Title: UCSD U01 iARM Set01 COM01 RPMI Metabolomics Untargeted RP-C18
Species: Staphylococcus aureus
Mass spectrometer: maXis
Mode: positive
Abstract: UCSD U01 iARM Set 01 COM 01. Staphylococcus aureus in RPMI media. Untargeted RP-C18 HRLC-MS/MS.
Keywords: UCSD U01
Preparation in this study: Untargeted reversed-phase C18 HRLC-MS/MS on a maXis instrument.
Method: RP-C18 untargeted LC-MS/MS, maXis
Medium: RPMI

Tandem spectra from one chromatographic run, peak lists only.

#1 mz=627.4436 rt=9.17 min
117.096; 34 / 175.136; 33 / 186.128; 32 / 299.068; 28 / 322.213; 25 / 355.067; 44 / 389.251; 42 / 624.027; 100

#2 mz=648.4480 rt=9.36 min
117.097; 10 / 175.136; 7 / 313.205; 8 / 371.243; 4 / 608.421; 7 / 646.398; 4 / 646.928; 4 / 648.445; 100

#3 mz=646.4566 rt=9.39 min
117.095; 100 / 175.136; 76 / 176.065; 63 / 216.925; 45 / 233.179; 53 / 371.243; 46 / 389.245; 54 / 429.286; 46 / 487.327; 54

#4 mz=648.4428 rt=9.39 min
80.953; 4 / 117.096; 12 / 175.137; 9 / 215.149; 4 / 233.174; 4 / 371.242; 4 / 608.424; 6 / 646.428; 6 / 646.931; 6 / 648.443; 100

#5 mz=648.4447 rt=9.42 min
117.096; 11 / 175.138; 12 / 186.126; 5 / 233.174; 6 / 255.166; 3 / 389.249; 5 / 506.333; 4 / 619.404; 3 / 646.427; 4 / 648.442; 100

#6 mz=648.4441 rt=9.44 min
117.095; 14 / 175.137; 15 / 215.148; 4 / 216.928; 5 / 233.178; 6 / 429.284; 5 / 447.291; 4 / 563.380; 4 / 646.931; 5 / 648.443; 100

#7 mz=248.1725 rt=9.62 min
83.066; 6 / 107.064; 4 / 124.092; 100 / 125.095; 11 / 148.091; 26 / 149.096; 6 / 165.118; 4

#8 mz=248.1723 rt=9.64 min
107.066; 7 / 124.091; 100 / 125.094; 12 / 148.091; 24 / 149.096; 3 / 165.117; 9

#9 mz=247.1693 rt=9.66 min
83.066; 5 / 107.065; 9 / 124.091; 100 / 125.094; 6 / 148.091; 27 / 165.117; 10 / 189.114; 3

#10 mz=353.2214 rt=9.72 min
124.091; 15 / 147.117; 4 / 148.090; 65 / 149.096; 7 / 189.119; 6 / 230.143; 100 / 231.141; 9
